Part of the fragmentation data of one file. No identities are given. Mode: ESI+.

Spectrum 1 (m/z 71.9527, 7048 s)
ProductMz | Int.
40.0274 | 0.008
41.0397 | 0.047
42.0339 | 0.168
44.0499 | 0.239
55.9344 | 0.034
55.9564 | 0.044
56.0483 | 0.045
57.0574 | 0.105
70.0627 | 0.025
71.9515 | 1.000

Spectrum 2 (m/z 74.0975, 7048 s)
ProductMz | Int.
44.0498 | 0.313
45.0579 | 0.095
46.0655 | 1.000
74.0962 | 0.200

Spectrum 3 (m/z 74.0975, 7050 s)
ProductMz | Int.
44.0500 | 0.377
45.0571 | 0.053
46.0656 | 1.000
74.0966 | 0.211

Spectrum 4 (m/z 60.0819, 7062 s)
ProductMz | Int.
43.0188 | 0.061
44.0499 | 1.000
45.0576 | 0.433
60.0811 | 0.197

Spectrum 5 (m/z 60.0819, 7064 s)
ProductMz | Int.
43.0175 | 0.058
44.0498 | 1.000
45.0574 | 0.360
60.0809 | 0.199

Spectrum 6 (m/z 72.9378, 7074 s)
ProductMz | Int.
41.0396 | 0.076
42.0102 | 0.026
43.0003 | 0.035
43.0176 | 0.075
43.0341 | 0.030
44.0490 | 0.029
45.0338 | 0.165
46.0659 | 0.036
55.9345 | 0.670
72.9372 | 1.000

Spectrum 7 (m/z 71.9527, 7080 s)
ProductMz | Int.
42.0343 | 0.210
42.4321 | 0.018
44.0497 | 0.110
44.2606 | 0.014
44.7741 | 0.016
55.9350 | 0.033
55.9571 | 0.128
56.0500 | 0.071
57.0578 | 0.036
57.1884 | 0.013
71.9518 | 1.000

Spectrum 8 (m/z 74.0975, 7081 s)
ProductMz | Int.
44.0500 | 0.276
45.0574 | 0.042
46.0656 | 1.000
74.0964 | 0.214

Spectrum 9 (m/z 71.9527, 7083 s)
ProductMz | Int.
40.1133 | 0.011
40.4550 | 0.011
42.0347 | 0.071
43.0544 | 0.052
44.0497 | 0.168
55.0652 | 0.033
55.9337 | 0.022
55.9551 | 0.031
56.0267 | 0.011
57.0578 | 0.150
71.9517 | 1.000

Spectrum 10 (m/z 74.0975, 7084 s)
ProductMz | Int.
44.0501 | 0.427
45.0571 | 0.036
46.0656 | 1.000
74.0966 | 0.200

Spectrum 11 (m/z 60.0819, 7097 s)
ProductMz | Int.
43.0175 | 0.163
44.0501 | 1.000
45.0576 | 0.301
60.0811 | 0.186

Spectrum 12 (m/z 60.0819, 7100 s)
ProductMz | Int.
43.0176 | 0.098
44.0499 | 1.000
45.0577 | 0.192
60.0805 | 0.076

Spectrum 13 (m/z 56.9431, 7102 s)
ProductMz | Int.
41.0264 | 0.051
54.9369 | 0.094
56.9423 | 1.000

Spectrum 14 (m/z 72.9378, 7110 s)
ProductMz | Int.
41.0387 | 0.076
43.0376 | 0.057
43.0556 | 0.032
45.0347 | 0.137
46.0662 | 0.044
55.9346 | 1.000
72.9371 | 0.903

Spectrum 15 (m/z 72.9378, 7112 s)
ProductMz | Int.
41.0392 | 0.059
45.0338 | 0.216
46.0636 | 0.042
55.9342 | 1.000
72.9371 | 0.935

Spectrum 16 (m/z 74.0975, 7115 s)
ProductMz | Int.
44.0499 | 0.329
45.0575 | 0.060
46.0656 | 1.000
74.0962 | 0.206

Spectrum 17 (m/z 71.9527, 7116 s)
ProductMz | Int.
42.0343 | 0.115
42.4276 | 0.022
43.0546 | 0.044
44.0495 | 0.167
55.9578 | 0.236
57.0571 | 0.069
70.0656 | 0.107
71.9519 | 1.000

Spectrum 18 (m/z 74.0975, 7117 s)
ProductMz | Int.
44.0499 | 0.346
45.0577 | 0.059
46.0656 | 1.000
74.0964 | 0.176

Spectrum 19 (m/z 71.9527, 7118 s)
ProductMz | Int.
40.0891 | 0.018
40.1337 | 0.016
42.0339 | 0.267
44.0499 | 0.347
44.1227 | 0.013
55.9569 | 0.084
56.0480 | 0.023
56.3213 | 0.011
57.0560 | 0.058
70.0621 | 0.015
71.9520 | 1.000

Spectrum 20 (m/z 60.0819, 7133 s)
ProductMz | Int.
43.0285 | 0.031
44.0499 | 1.000
45.0577 | 0.273
60.0810 | 0.187

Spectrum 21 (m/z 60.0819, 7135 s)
ProductMz | Int.
43.0182 | 0.062
44.0499 | 1.000
45.0577 | 0.289
60.0811 | 0.126

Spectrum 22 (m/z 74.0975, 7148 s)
ProductMz | Int.
44.0499 | 0.290
45.0576 | 0.051
46.0655 | 1.000
74.0963 | 0.161

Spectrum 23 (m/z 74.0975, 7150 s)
ProductMz | Int.
44.0499 | 0.302
45.0577 | 0.043
46.0657 | 1.000
74.0965 | 0.151

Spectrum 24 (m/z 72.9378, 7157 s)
ProductMz | Int.
42.0350 | 0.046
43.0176 | 0.116
44.0499 | 0.080
45.0338 | 0.231
55.9342 | 0.904
57.0577 | 0.031
72.9371 | 1.000

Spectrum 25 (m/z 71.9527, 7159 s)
ProductMz | Int.
40.0186 | 0.021
42.0333 | 0.064
43.0548 | 0.061
44.0489 | 0.039
44.1157 | 0.022
55.0550 | 0.136
55.9349 | 0.134
55.9571 | 0.231
56.0242 | 0.021
56.0506 | 0.148
71.9520 | 1.000

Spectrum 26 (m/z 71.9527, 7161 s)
ProductMz | Int.
42.0342 | 0.132
44.0504 | 0.120
55.9333 | 0.045
55.9571 | 0.264
56.0498 | 0.063
57.0574 | 0.063
71.9522 | 1.000

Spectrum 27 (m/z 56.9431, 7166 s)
ProductMz | Int.
41.0390 | 0.029
56.9420 | 1.000

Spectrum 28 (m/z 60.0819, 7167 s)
ProductMz | Int.
43.0180 | 0.048
44.0499 | 1.000
45.0576 | 0.282
60.0811 | 0.146

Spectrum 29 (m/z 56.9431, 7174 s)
ProductMz | Int.
41.0388 | 0.067
42.0218 | 0.034
56.9409 | 1.000

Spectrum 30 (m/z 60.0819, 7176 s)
ProductMz | Int.
42.0339 | 0.031
43.0183 | 0.084
43.0285 | 0.074
43.0368 | 0.043
44.0498 | 1.000
45.0579 | 0.307
60.0815 | 0.133

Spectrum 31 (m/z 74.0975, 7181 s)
ProductMz | Int.
44.0500 | 0.390
45.0573 | 0.040
46.0657 | 1.000
74.0967 | 0.191

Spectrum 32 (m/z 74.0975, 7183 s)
ProductMz | Int.
44.0498 | 0.286
46.0655 | 1.000
74.0966 | 0.180

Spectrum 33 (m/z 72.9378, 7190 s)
ProductMz | Int.
41.0398 | 0.072
43.0009 | 0.062
44.0125 | 0.040
44.9980 | 0.087
45.0339 | 0.130
46.0661 | 0.044
55.9347 | 0.916
56.0481 | 0.030
72.9372 | 1.000

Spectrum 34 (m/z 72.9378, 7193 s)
ProductMz | Int.
41.0393 | 0.044
44.0143 | 0.043
44.0256 | 0.030
44.0512 | 0.040
45.0339 | 0.203
55.9347 | 1.000
72.9373 | 0.733

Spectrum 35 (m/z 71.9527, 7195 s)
ProductMz | Int.
42.0333 | 0.063
44.0499 | 0.220
44.3702 | 0.010
53.0378 | 0.014
55.9575 | 0.218
55.9817 | 0.009
56.0485 | 0.052
57.0556 | 0.075
71.9520 | 1.000

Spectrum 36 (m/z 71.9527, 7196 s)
ProductMz | Int.
42.0342 | 0.054
44.0500 | 0.270
55.9344 | 0.094
55.9568 | 0.141
57.0569 | 0.048
71.9519 | 1.000

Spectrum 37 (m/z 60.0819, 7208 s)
ProductMz | Int.
43.0178 | 0.085
44.0499 | 1.000
45.0577 | 0.331
60.0807 | 0.103

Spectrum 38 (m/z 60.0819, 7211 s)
ProductMz | Int.
43.0172 | 0.067
44.0500 | 1.000
45.0578 | 0.343
60.0815 | 0.169

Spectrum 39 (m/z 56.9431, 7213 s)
ProductMz | Int.
55.9345 | 1.000
56.0498 | 0.057
56.9415 | 0.159
56.9652 | 0.268

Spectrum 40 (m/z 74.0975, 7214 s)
ProductMz | Int.
44.0499 | 0.343
45.0578 | 0.037
46.0657 | 1.000
74.0965 | 0.174

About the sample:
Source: Homo sapiens
MS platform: 6545 Q-TOF LC/MS
Dose: 25 uL injection
Title: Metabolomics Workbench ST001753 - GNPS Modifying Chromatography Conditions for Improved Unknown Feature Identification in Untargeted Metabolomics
